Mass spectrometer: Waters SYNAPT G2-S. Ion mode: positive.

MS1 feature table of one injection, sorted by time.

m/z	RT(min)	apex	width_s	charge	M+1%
837.274	3.80	5.6e2	63	-	-
215.253	3.83	4.2e3	263	-	-
269.099	3.83	1.0e3	92	-	-
775.642	3.83	9.9e2	23	-	-
769.733	3.83	9.4e2	36	-	-
909.909	3.83	6.7e2	13	-	-
761.625	3.86	9.7e2	33	-	-
762.254	3.86	8.7e2	23	-	-
641.612	3.86	6.8e2	36	-	-
784.758	3.86	6.6e2	94	-	-
676.684	3.86	5.6e2	48	-	-
811.789	3.90	2.4e3	117	1	37
538.503	3.90	1.4e3	25	-	-
791.663	3.90	9.6e2	21	-	-
603.539	3.90	8.9e2	13	-	-
537.178	3.90	8.9e2	34	-	-
315.253	3.90	6.3e2	103	-	-
694.209	3.90	6.3e2	52	-	-
1129.370	3.95	1.6e3	117	-	-
612.201	3.95	1.6e3	52	-	-
326.380	3.95	1.2e3	153	-	-
552.650	3.95	9.3e2	46	-	-
549.501	3.95	8.3e2	65	-	-
906.883	3.95	6.9e2	97	1	76
977.811	3.95	6.0e2	54	-	-
935.925	3.95	5.8e2	50	-	-
819.710	3.99	1.6e3	34	-	-
754.719	3.99	9.8e2	40	1	54
212.233	3.99	8.1e2	48	-	-
666.647	3.99	7.6e2	21	-	-
957.859	3.99	6.4e2	11	-	-
867.852	3.99	6.1e2	40	-	-
851.826	3.99	5.9e2	69	-	-
668.641	4.02	4.1e3	141	-	-
537.501	4.02	2.8e3	145	-	-
783.756	4.02	1.7e3	105	-	-
369.432	4.02	1.0e3	76	-	-
822.779	4.02	8.5e2	17	-	-
503.118	4.02	8.4e2	32	-	-
955.850	4.02	6.2e2	48	-	-
327.203	4.02	5.9e2	48	-	-
768.736	4.05	2.7e3	90	-	-
312.363	4.05	1.5e3	124	1	29
509.468	4.05	1.4e3	128	1	34
241.177	4.05	1.2e3	36	-	-
843.728	4.05	9.5e2	13	-	-
495.451	4.05	9.5e2	76	-	-
834.724	4.05	8.0e2	112	-	-
283.263	4.05	7.7e2	29	-	-
847.720	4.05	6.6e2	17	-	-
762.635	4.09	6.1e2	33	-	-
565.535	4.12	1.5e3	55	-	-
524.488	4.12	1.5e3	54	-	-
805.686	4.12	1.4e3	94	-	-
836.271	4.12	1.0e3	94	-	-
978.819	4.12	7.0e2	21	-	-
538.513	4.12	5.8e2	9	-	-
797.772	4.18	3.2e3	84	-	-
256.262	4.18	8.2e2	88	-	-
838.818	4.21	2.1e3	88	-	-
603.551	4.21	9.1e2	35	-	-
801.667	4.21	6.7e2	99	-	-
769.744	4.25	1.6e3	19	1	30
194.113	4.25	8.0e2	126	-	-
314.286	4.25	6.8e2	54	-	-
831.716	4.28	8.6e3	236	-	-
551.518	4.28	4.7e3	143	-	-
523.485	4.28	3.3e3	115	-	-
368.429	4.28	3.3e3	122	-	-
874.769	4.28	1.9e3	116	-	-
791.671	4.28	1.2e3	15	-	-
858.732	4.28	7.8e2	40	-	-
836.799	4.28	7.2e2	42	-	-
270.312	4.28	6.6e2	32	-	-
816.689	4.28	6.4e2	54	-	-
810.786	4.31	3.9e3	74	-	-
825.806	4.31	2.9e3	98	1	38
929.830	4.31	1.2e3	63	1	59
887.782	4.31	1.2e3	34	-	-
901.798	4.35	1.7e3	50	-	-
698.680	4.35	7.4e2	25	-	-
354.287	4.35	6.5e2	13	-	-
740.703	4.35	6.0e2	19	-	-
414.437	4.40	7.0e2	90	-	-
790.670	4.44	2.6e3	89	-	-
593.614	4.44	9.8e2	51	-	-
776.657	4.44	9.3e2	42	-	-
850.821	4.44	8.2e2	50	-	-
282.280	4.44	6.5e2	15	-	-
816.677	4.44	6.1e2	28	-	-
846.736	4.47	5.4e3	115	-	-
782.755	4.47	3.1e3	13	-	-
790.676	4.47	2.1e3	29	-	-
640.608	4.47	1.5e3	93	-	-
638.628	4.47	1.3e3	80	-	-
565.580	4.47	1.2e3	63	1	38
338.346	4.47	1.1e3	13	-	-
537.549	4.47	7.1e2	113	-	-
885.765	4.47	6.9e2	52	-	-
225.157	4.47	6.4e2	88	-	-
915.822	4.47	6.2e2	17	-	-
696.674	4.50	4.3e3	135	1	55
833.721	4.50	2.1e3	183	-	-
552.520	4.50	1.9e3	90	-	-
860.753	4.50	1.8e3	31	1	62
761.635	4.50	1.0e3	21	1	61
1128.381	4.50	8.3e2	17	-	-
817.700	4.54	1.1e4	238	-	-
839.823	4.54	1.2e3	78	-	-
977.823	4.54	8.1e2	38	-	-
314.343	4.54	5.9e2	25	-	-
173.102	4.62	1.7e3	111	-	-
943.850	4.62	9.2e2	33	-	-
580.552	4.62	5.5e2	23	-	-
611.203	4.66	2.2e3	114	-	-
775.650	4.66	1.6e3	139	-	-
852.842	4.66	1.4e3	40	1	77
1132.366	4.66	8.0e2	119	-	-
623.638	4.66	6.2e2	111	-	-
906.889	4.69	9.2e2	21	-	-
839.828	4.69	8.8e2	11	-	-
754.723	4.69	7.5e2	72	-	-
916.822	4.69	5.9e2	90	-	-
818.703	4.72	5.7e3	202	1	42
847.737	4.72	2.7e3	82	-	-
852.835	4.72	2.0e3	42	-	-
613.204	4.72	6.2e2	31	-	-
624.649	4.72	5.8e2	45	-	-
860.752	4.76	1.9e3	140	-	-
843.715	4.76	1.8e3	103	1	27
977.827	4.76	8.8e2	21	-	-
761.627	4.81	9.0e2	15	-	-
763.246	4.81	6.4e2	111	-	-
958.870	4.81	5.6e2	29	-	-
682.664	4.81	5.6e2	40	-	-
866.848	4.85	8.2e2	23	-	-
640.618	4.85	7.0e2	23	-	-
808.770	4.85	6.7e2	29	-	-
666.622	4.85	5.5e2	27	-	-
902.802	4.88	1.0e3	23	-	-
670.644	4.88	6.8e2	80	-	-
607.584	4.88	5.6e2	38	-	-
859.749	4.91	3.6e3	150	-	-
811.795	4.91	1.5e3	23	-	-
847.751	4.91	1.0e3	23	-	-
326.382	4.91	9.0e2	21	-	-
820.702	4.91	8.7e2	27	-	-
1058.344	4.91	7.2e2	110	-	-
915.811	4.91	7.1e2	86	-	-
688.226	4.91	6.0e2	25	-	-
845.733	4.95	9.8e3	192	-	-
789.667	4.95	4.4e3	168	-	-
871.758	4.95	1.5e3	25	1	42
666.662	4.95	1.5e3	128	1	66
603.543	4.95	8.0e2	19	-	-
869.735	4.95	6.3e2	50	-	-
861.761	4.95	6.2e2	11	-	-
228.232	4.95	5.9e2	17	-	-
698.685	4.95	5.7e2	55	-	-
803.683	4.98	5.5e3	177	1	57
197.124	4.98	8.0e2	84	-	-
843.728	5.04	1.2e3	11	-	-
791.674	5.04	7.2e2	17	-	-
832.720	5.07	4.6e3	185	-	-
798.774	5.07	9.9e2	76	-	-
348.329	5.07	8.1e2	51	-	-
783.763	5.07	8.0e2	19	-	-
776.663	5.07	7.9e2	40	-	-
943.852	5.07	7.5e2	49	-	-
880.871	5.07	6.9e2	74	-	-
909.311	5.07	5.9e2	15	-	-
878.844	5.10	7.1e2	13	-	-
934.924	5.10	6.9e2	55	-	-
354.289	5.10	6.9e2	38	-	-
259.254	5.10	6.0e2	27	-	-
651.672	5.10	6.0e2	90	-	-
873.766	5.14	3.7e3	164	-	-
844.724	5.14	1.4e3	33	-	-
269.098	5.14	1.1e3	126	-	-
836.270	5.14	8.6e2	72	1	53
537.178	5.14	7.8e2	30	-	-
738.267	5.14	6.9e2	53	-	-
930.841	5.14	6.9e2	43	-	-
241.177	5.14	6.6e2	38	-	-
971.890	5.14	6.6e2	42	-	-
901.800	5.17	1.8e3	38	-	-
887.776	5.17	9.8e2	17	-	-
782.743	5.17	9.2e2	15	-	-
899.782	5.17	8.7e2	27	-	-
858.721	5.17	5.9e2	11	-	-
957.867	5.20	8.2e2	74	-	-
688.220	5.20	7.2e2	67	-	-
762.251	5.26	9.9e2	35	-	-
753.269	5.26	9.7e2	88	-	-
848.740	5.26	8.6e2	103	-	-
805.678	5.26	8.0e2	57	-	-
816.691	5.29	5.6e2	23	-	-
1128.377	5.33	1.2e3	34	-	-
897.768	5.33	7.2e2	57	-	-
888.782	5.33	5.8e2	74	1	67
906.302	5.39	2.5e3	17	-	-
852.843	5.45	8.1e2	11	-	-
943.840	5.45	7.7e2	29	-	-
675.225	5.45	5.7e2	66	-	-
197.124	5.48	7.8e2	25	-	-
983.312	5.51	1.3e3	11	-	-
844.715	5.51	1.0e3	42	-	-
838.823	5.55	1.1e3	25	-	-
711.239	5.55	9.1e2	17	-	-
613.197	5.55	7.5e2	21	-	-
887.764	5.55	5.8e2	17	-	-
909.286	5.58	1.2e3	25	-	-
1128.364	5.58	1.1e3	23	-	-
288.254	5.58	9.5e2	19	-	-
915.823	5.58	6.2e2	47	-	-
356.073	5.58	6.0e2	111	-	-
852.831	5.61	9.8e2	51	-	-
1054.330	5.61	6.7e2	38	-	-
259.253	5.61	5.5e2	113	-	-
875.767	5.67	8.7e2	55	-	-
801.670	5.67	8.1e2	21	-	-
776.652	5.67	7.5e2	38	-	-
258.277	5.70	1.5e3	173	-	-
829.694	5.70	1.5e3	17	-	-
612.204	5.70	1.2e3	11	-	-
762.246	5.70	9.4e2	80	-	-
929.840	5.70	7.6e2	34	-	-
314.285	5.70	5.5e2	32	-	-
984.316	5.74	8.9e2	97	1	67
694.206	5.74	7.7e2	107	-	-
869.736	5.74	7.0e2	86	-	-
202.176	5.74	6.3e2	74	-	-
346.315	5.77	8.5e2	21	-	-
666.665	5.77	7.4e2	34	-	-
775.658	5.77	7.0e2	31	-	-
885.760	5.77	5.7e2	19	1	58
825.812	5.80	1.2e3	36	1	32
711.231	5.80	1.0e3	55	-	-
669.645	5.80	9.6e2	72	-	-
930.831	5.80	6.2e2	55	-	-
611.205	5.84	1.4e3	15	-	-
753.272	5.84	1.0e3	15	-	-
1057.355	5.84	7.6e2	29	-	-
820.715	5.84	6.6e2	43	-	-
430.399	5.84	6.0e2	21	-	-
871.750	5.92	1.6e3	139	-	-
811.785	5.92	9.2e2	32	1	35
761.637	5.92	9.2e2	11	-	-
827.679	5.92	5.7e2	47	-	-
871.739	5.96	1.3e3	34	-	-
762.254	5.96	7.1e2	23	-	-
916.813	5.99	6.1e2	19	-	-
813.668	5.99	6.0e2	64	-	-
775.640	5.99	5.7e2	25	-	-
766.290	5.99	5.7e2	15	-	-
829.701	6.02	1.4e3	62	-	-
346.313	6.02	9.6e2	63	-	-
838.812	6.02	8.2e2	45	-	-
111.085	6.08	1.8e3	11	-	-
949.328	6.08	8.1e2	7	-	-
948.325	6.08	7.2e2	13	-	-
873.303	6.08	7.0e2	40	-	-
129.096	6.08	5.8e2	17	-	-
1023.346	6.08	5.8e2	7	-	-
711.235	6.11	1.2e3	110	-	-
825.805	6.11	1.2e3	53	-	-
613.202	6.11	6.0e2	49	-	-
883.746	6.11	5.8e2	40	-	-
859.749	6.15	2.8e3	51	-	-
789.666	6.15	2.7e3	107	-	-
753.266	6.15	1.0e3	32	-	-
836.278	6.15	7.9e2	23	-	-
852.841	6.15	6.9e2	21	-	-
827.687	6.15	6.9e2	30	-	-
768.740	6.15	6.8e2	25	-	-
565.580	6.15	6.1e2	107	-	-
120.975	6.15	5.5e2	23	-	-
687.224	6.18	1.5e3	146	-	-
815.683	6.18	1.3e3	57	1	35
824.790	6.21	1.1e3	23	-	-
887.784	6.21	9.1e2	64	-	-
947.324	6.21	5.7e2	64	-	-
355.074	6.30	1.2e3	28	-	-
732.169	6.30	8.1e2	21	-	-
763.243	6.30	5.7e2	29	-	-
537.497	6.33	8.2e2	29	-	-
1056.328	6.33	6.3e2	19	-	-
612.199	6.37	1.3e3	64	-	-
761.626	6.37	8.0e2	19	-	-
901.804	6.40	1.3e3	10	-	-
761.236	6.40	9.7e2	21	-	-
341.018	6.40	5.9e2	32	-	-
856.719	6.40	5.7e2	10	-	-
1129.357	6.43	9.6e2	13	-	-
835.263	6.52	1.2e3	17	-	-
281.052	6.52	6.3e2	19	-	-
897.770	6.52	6.0e2	55	-	-
872.753	6.55	7.0e2	53	-	-
910.286	6.55	6.7e2	17	-	-
197.126	6.55	5.8e2	23	-	-
875.771	6.59	7.7e2	96	-	-
487.513	6.59	7.2e2	40	-	-
805.694	6.59	6.5e2	42	-	-
538.176	6.59	6.2e2	68	-	-
240.229	6.62	8.2e2	140	-	-
909.309	6.62	7.1e2	23	-	-
833.728	6.65	8.2e2	13	-	-
848.744	6.65	6.5e2	25	-	-
733.166	6.65	5.6e2	47	-	-
775.656	6.74	7.8e2	28	-	-
874.772	6.78	1.4e3	102	-	-
871.748	6.81	1.0e3	62	-	-
901.809	6.81	8.3e2	23	-	-
1129.359	6.84	9.0e2	13	-	-
688.220	6.84	7.5e2	66	-	-
858.737	6.84	7.1e2	30	-	-
731.162	6.87	2.2e3	282	-	-
1131.369	6.87	9.3e2	24	-	-
909.296	6.93	1.4e3	79	-	-
836.272	6.96	7.7e2	45	-	-
538.180	6.96	7.3e2	17	-	-
796.772	7.00	1.2e3	32	-	-
696.671	7.00	1.1e3	15	-	-
284.334	7.00	8.5e2	19	-	-
1058.334	7.00	6.9e2	32	-	-
711.225	7.00	6.0e2	24	-	-
327.079	7.03	5.6e2	87	-	-
804.689	7.06	1.8e3	72	-	-
782.756	7.06	6.3e2	24	-	-
710.231	7.10	2.3e3	124	-	-
846.721	7.10	1.0e3	26	-	-
1057.352	7.10	9.4e2	30	-	-
816.687	7.10	7.7e2	36	-	-
929.839	7.10	6.5e2	21	-	-
696.679	7.15	1.0e3	15	-	-
829.705	7.15	7.9e2	56	1	80
855.716	7.15	6.7e2	23	-	-
732.165	7.18	1.2e3	36	1	38
487.518	7.18	9.2e2	62	-	-
901.789	7.18	8.9e2	55	-	-
819.705	7.25	1.2e3	69	-	-
668.647	7.25	1.0e3	15	-	-
843.723	7.25	9.4e2	21	-	-
897.776	7.25	5.9e2	19	-	-
696.672	7.28	1.1e3	21	-	-
841.702	7.28	7.4e2	70	-	-
1058.347	7.28	7.2e2	46	-	-
194.115	7.28	6.6e2	28	-	-
829.699	7.32	9.2e2	51	-	-
810.786	7.37	7.8e2	55	-	-
775.652	7.37	7.5e2	21	-	-
694.207	7.37	6.1e2	68	-	-
910.295	7.40	1.1e3	17	-	-
860.750	7.47	1.3e3	55	-	-
429.093	7.47	5.9e2	19	-	-
1128.354	7.50	6.9e2	17	-	-
860.761	7.54	8.5e2	24	-	-
457.280	7.54	6.8e2	34	-	-
824.791	7.54	6.0e2	19	-	-
194.116	7.59	6.3e2	13	-	-
111.085	7.62	3.5e3	9	-	-
836.272	7.66	7.9e2	121	1	36
982.337	7.66	7.1e2	19	-	-
288.256	7.66	6.0e2	13	-	-
869.740	7.69	6.4e2	26	-	-
761.245	7.72	1.8e3	11	-	-
983.319	7.78	1.2e3	22	-	-
796.772	7.78	9.7e2	54	-	-
835.272	7.81	1.6e3	134	-	-
1057.342	7.88	1.2e3	79	-	-
815.678	7.88	6.5e2	11	-	-
738.264	7.91	7.1e2	75	1	53
987.958	7.91	5.7e2	15	-	-
980.313	7.94	1.5e3	19	-	-
1129.370	7.94	1.4e3	51	-	-
269.099	7.94	6.1e2	15	-	-
1055.349	8.03	1.5e3	32	-	-
908.303	8.07	1.7e3	28	-	-
306.307	8.07	5.7e2	36	-	-
753.259	8.10	7.3e2	28	-	-
860.760	8.13	8.5e2	38	-	-
381.251	8.13	8.2e2	22	-	-
815.690	8.13	7.4e2	38	-	-
429.242	8.16	5.6e2	24	-	-
906.308	8.22	1.4e3	36	-	-
687.232	8.25	6.8e2	26	-	-
610.202	8.29	2.3e3	196	1	28
176.870	8.29	1.8e3	134	-	-
346.313	8.29	1.2e3	116	-	-
819.708	8.29	7.9e2	49	-	-
988.563	8.29	7.1e2	44	-	-
984.317	8.29	6.6e2	24	-	-
1130.351	8.29	5.6e2	18	-	-
160.896	8.32	9.5e2	81	-	-
240.231	8.35	6.4e2	18	-	-
1130.372	8.41	1.1e3	22	-	-
368.429	8.41	9.1e2	19	-	-
988.760	8.41	8.0e2	21	-	-
696.669	8.41	7.3e2	22	-	-
988.347	8.41	7.2e2	42	-	-
